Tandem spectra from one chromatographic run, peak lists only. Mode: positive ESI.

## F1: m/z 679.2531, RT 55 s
1) 98.972 [6]
2) 243.093 [5]
3) 321.110 [7]
4) 337.104 [54]
5) 338.107 [22]
6) 345.161 [6]
7) 363.259 [5]
8) 365.134 [100]
9) 366.134 [21]
10) 367.138 [7]
11) 385.238 [6]
12) 392.336 [6]
13) 444.026 [5]
14) 577.110 [5]

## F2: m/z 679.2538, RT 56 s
1) 244.982 [4]
2) 274.068 [5]
3) 295.103 [4]
4) 331.981 [5]
5) 337.102 [36]
6) 338.100 [15]
7) 355.120 [6]
8) 365.135 [100]
9) 366.138 [16]
10) 367.248 [4]
11) 427.102 [5]
12) 444.152 [5]
13) 549.536 [6]
14) 578.534 [5]

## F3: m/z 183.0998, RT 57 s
1) 97.968 [27]
2) 112.018 [10]
3) 113.962 [13]
4) 121.063 [17]
5) 125.057 [17]
6) 137.083 [11]
7) 141.958 [30]
8) 143.995 [10]
9) 144.064 [10]
10) 159.968 [14]
11) 165.091 [28]
12) 181.040 [15]
13) 181.079 [11]
14) 183.098 [100]

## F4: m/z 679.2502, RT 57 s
1) 105.029 [11]
2) 261.106 [6]
3) 320.854 [5]
4) 337.100 [46]
5) 338.106 [18]
6) 340.101 [5]
7) 342.271 [7]
8) 364.932 [6]
9) 365.134 [100]
10) 366.138 [22]
11) 468.080 [7]
12) 558.878 [6]
13) 613.432 [6]
14) 652.052 [6]

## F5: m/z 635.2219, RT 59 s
1) 208.058 [7]
2) 248.014 [5]
3) 292.116 [6]
4) 301.991 [6]
5) 321.167 [8]
6) 337.104 [100]
7) 338.107 [23]
8) 339.108 [11]
9) 365.136 [14]
10) 434.211 [7]
11) 498.057 [5]
12) 548.534 [7]
13) 557.135 [5]
14) 632.437 [5]

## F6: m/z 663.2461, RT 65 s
1) 246.846 [10]
2) 261.067 [10]
3) 302.019 [8]
4) 323.062 [9]
5) 325.192 [10]
6) 360.906 [9]
7) 363.221 [8]
8) 363.706 [8]
9) 365.135 [100]
10) 365.192 [10]
11) 365.228 [11]
12) 366.135 [25]
13) 367.138 [12]
14) 617.057 [12]

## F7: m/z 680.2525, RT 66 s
1) 118.065 [8]
2) 186.954 [7]
3) 210.093 [9]
4) 223.990 [10]
5) 324.987 [7]
6) 337.102 [100]
7) 338.108 [29]
8) 365.136 [97]
9) 365.220 [7]
10) 366.133 [29]
11) 367.142 [7]
12) 385.276 [8]
13) 451.029 [7]
14) 491.208 [8]

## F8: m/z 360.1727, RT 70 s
1) 104.023 [4]
2) 105.033 [57]
3) 106.037 [4]
4) 127.079 [6]
5) 163.074 [100]
6) 164.076 [12]
7) 165.083 [4]
8) 234.114 [4]
9) 243.118 [4]
10) 321.102 [6]
11) 322.137 [5]
12) 323.230 [5]
13) 328.178 [4]
14) 331.217 [4]

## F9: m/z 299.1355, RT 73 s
1) 105.032 [34]
2) 141.090 [7]
3) 167.145 [7]
4) 177.090 [100]
5) 178.092 [30]
6) 185.083 [8]
7) 187.193 [7]
8) 197.086 [7]
9) 211.031 [9]
10) 230.056 [7]
11) 239.235 [23]
12) 257.247 [38]
13) 258.247 [11]
14) 275.255 [7]

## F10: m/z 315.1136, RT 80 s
1) 105.032 [46]
2) 106.036 [8]
3) 149.058 [69]
4) 150.062 [7]
5) 151.068 [4]
6) 175.110 [4]
7) 177.089 [100]
8) 178.093 [11]
9) 182.087 [4]
10) 215.981 [4]
11) 227.083 [5]
12) 300.059 [4]
13) 313.155 [5]

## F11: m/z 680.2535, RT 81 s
1) 86.038 [6]
2) 197.010 [6]
3) 243.096 [6]
4) 321.107 [5]
5) 337.103 [68]
6) 338.103 [12]
7) 341.228 [6]
8) 365.134 [100]
9) 366.138 [24]
10) 383.203 [6]
11) 411.942 [5]
12) 421.165 [6]
13) 463.566 [5]
14) 516.162 [7]

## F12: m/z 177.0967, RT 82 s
1) 97.064 [10]
2) 105.033 [100]
3) 106.036 [16]
4) 106.990 [10]
5) 109.027 [10]
6) 117.935 [13]
7) 123.040 [27]
8) 135.947 [20]
9) 136.948 [13]
10) 141.089 [18]
11) 147.043 [10]
12) 158.001 [16]
13) 169.070 [11]
14) 175.097 [12]

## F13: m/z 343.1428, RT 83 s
1) 105.032 [49]
2) 106.034 [10]
3) 107.037 [5]
4) 138.097 [5]
5) 163.074 [100]
6) 164.077 [25]
7) 171.103 [8]
8) 183.099 [19]
9) 197.027 [6]
10) 249.254 [6]
11) 284.956 [6]
12) 289.221 [6]
13) 327.081 [9]
14) 327.195 [6]

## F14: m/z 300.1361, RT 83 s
1) 94.042 [6]
2) 105.032 [26]
3) 123.044 [5]
4) 128.058 [5]
5) 153.066 [5]
6) 177.090 [100]
7) 178.092 [19]
8) 179.084 [6]
9) 186.001 [5]
10) 231.052 [6]
11) 239.224 [5]
12) 257.248 [13]
13) 258.079 [5]
14) 258.247 [7]

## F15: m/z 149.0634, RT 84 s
1) 99.078 [6]
2) 105.033 [31]
3) 105.053 [6]
4) 106.032 [6]
5) 110.015 [7]
6) 118.043 [6]
7) 121.023 [6]
8) 123.081 [8]
9) 124.063 [7]
10) 130.011 [8]
11) 132.002 [7]
12) 139.040 [6]
13) 149.059 [100]

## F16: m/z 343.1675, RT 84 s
1) 105.033 [46]
2) 106.035 [7]
3) 109.102 [5]
4) 163.074 [100]
5) 164.077 [15]
6) 165.074 [6]
7) 183.099 [9]
8) 184.102 [5]
9) 186.981 [5]
10) 217.072 [5]
11) 248.081 [5]
12) 267.122 [5]
13) 299.199 [5]
14) 299.292 [5]

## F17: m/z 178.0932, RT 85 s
1) 105.033 [100]
2) 106.035 [15]
3) 107.051 [7]
4) 123.043 [24]
5) 123.083 [9]
6) 129.023 [6]
7) 135.949 [7]
8) 136.073 [7]
9) 143.000 [8]
10) 149.017 [7]
11) 150.016 [7]
12) 161.100 [8]
13) 166.039 [6]
14) 178.093 [31]

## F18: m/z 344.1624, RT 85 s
1) 105.033 [50]
2) 106.036 [5]
3) 139.956 [6]
4) 163.074 [100]
5) 164.077 [16]
6) 183.068 [5]
7) 183.096 [14]
8) 185.073 [6]
9) 195.048 [6]
10) 248.081 [6]
11) 257.057 [7]
12) 309.272 [5]
13) 310.171 [5]
14) 319.029 [7]

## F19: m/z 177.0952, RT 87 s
1) 105.032 [100]
2) 106.035 [24]
3) 115.978 [17]
4) 123.042 [10]
5) 124.997 [19]
6) 128.948 [15]
7) 132.083 [24]
8) 137.055 [16]
9) 141.092 [17]
10) 142.090 [16]
11) 175.130 [14]

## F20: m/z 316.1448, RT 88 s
1) 105.033 [49]
2) 123.041 [9]
3) 126.913 [4]
4) 141.972 [4]
5) 149.058 [67]
6) 150.063 [18]
7) 157.079 [5]
8) 177.055 [5]
9) 177.090 [100]
10) 178.094 [10]
11) 187.144 [7]
12) 197.013 [4]
13) 221.104 [5]
14) 279.140 [6]

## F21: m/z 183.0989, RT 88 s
1) 95.974 [9]
2) 113.962 [9]
3) 121.106 [9]
4) 123.078 [10]
5) 125.058 [9]
6) 137.093 [13]
7) 138.044 [10]
8) 141.957 [29]
9) 142.962 [13]
10) 159.970 [21]
11) 165.087 [14]
12) 169.068 [9]
13) 181.082 [10]
14) 183.097 [100]

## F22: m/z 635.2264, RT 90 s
1) 105.035 [7]
2) 139.038 [13]
3) 143.109 [7]
4) 230.007 [7]
5) 337.103 [100]
6) 338.104 [21]
7) 339.103 [9]
8) 342.080 [7]
9) 365.091 [7]
10) 365.129 [11]
11) 366.129 [12]
12) 404.087 [8]
13) 588.292 [7]
14) 610.486 [7]

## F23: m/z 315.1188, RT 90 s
1) 105.032 [58]
2) 106.034 [4]
3) 109.062 [4]
4) 123.043 [4]
5) 141.109 [4]
6) 144.059 [4]
7) 149.059 [100]
8) 150.061 [6]
9) 163.012 [5]
10) 177.090 [92]
11) 178.093 [17]
12) 209.112 [4]
13) 299.147 [4]
14) 313.157 [6]

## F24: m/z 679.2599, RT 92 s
1) 105.033 [6]
2) 280.164 [6]
3) 283.137 [7]
4) 284.105 [6]
5) 337.102 [55]
6) 338.106 [12]
7) 352.920 [6]
8) 365.134 [100]
9) 366.136 [22]
10) 367.136 [8]
11) 442.686 [7]
12) 443.130 [6]
13) 529.046 [7]
14) 565.094 [6]

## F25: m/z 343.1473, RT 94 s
1) 105.033 [62]
2) 106.035 [11]
3) 153.068 [6]
4) 163.073 [100]
5) 181.080 [5]
6) 186.117 [6]
7) 201.185 [5]
8) 259.114 [5]
9) 264.102 [7]
10) 265.078 [6]
11) 315.036 [6]
12) 325.100 [6]
13) 327.082 [7]
14) 341.195 [5]

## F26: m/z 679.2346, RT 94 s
1) 179.007 [6]
2) 213.996 [6]
3) 275.119 [7]
4) 304.952 [6]
5) 337.103 [60]
6) 338.105 [13]
7) 365.133 [100]
8) 366.138 [32]
9) 367.139 [10]
10) 381.113 [7]
11) 547.738 [6]
12) 638.079 [8]
13) 647.520 [7]
14) 659.519 [7]

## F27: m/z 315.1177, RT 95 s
1) 105.033 [42]
2) 106.036 [9]
3) 128.964 [5]
4) 149.058 [100]
5) 150.063 [26]
6) 160.993 [5]
7) 171.103 [5]
8) 175.110 [5]
9) 177.091 [65]
10) 178.094 [20]
11) 209.115 [5]
12) 261.016 [5]
13) 274.056 [5]
14) 313.161 [9]

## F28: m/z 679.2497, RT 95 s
1) 105.035 [7]
2) 215.027 [6]
3) 243.093 [6]
4) 283.040 [6]
5) 321.112 [5]
6) 337.105 [34]
7) 338.107 [10]
8) 365.135 [100]
9) 366.137 [28]
10) 367.129 [6]
11) 384.180 [6]
12) 438.064 [6]
13) 550.156 [6]
14) 665.014 [6]

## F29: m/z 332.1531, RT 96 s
1) 105.032 [32]
2) 124.988 [6]
3) 132.971 [5]
4) 144.057 [5]
5) 149.059 [100]
6) 150.061 [20]
7) 170.999 [8]
8) 177.060 [5]
9) 215.059 [6]
10) 236.007 [5]
11) 271.048 [6]
12) 295.196 [7]
13) 314.204 [6]
14) 315.178 [7]

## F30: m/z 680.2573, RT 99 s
1) 163.075 [5]
2) 167.039 [8]
3) 189.036 [5]
4) 337.103 [40]
5) 338.108 [14]
6) 339.101 [7]
7) 341.235 [6]
8) 365.133 [100]
9) 366.137 [25]
10) 367.195 [5]
11) 383.088 [6]
12) 417.209 [6]
13) 518.391 [6]
14) 651.624 [6]

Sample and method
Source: Homo sapiens
MS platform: maXis
Run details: material: skin swab
Data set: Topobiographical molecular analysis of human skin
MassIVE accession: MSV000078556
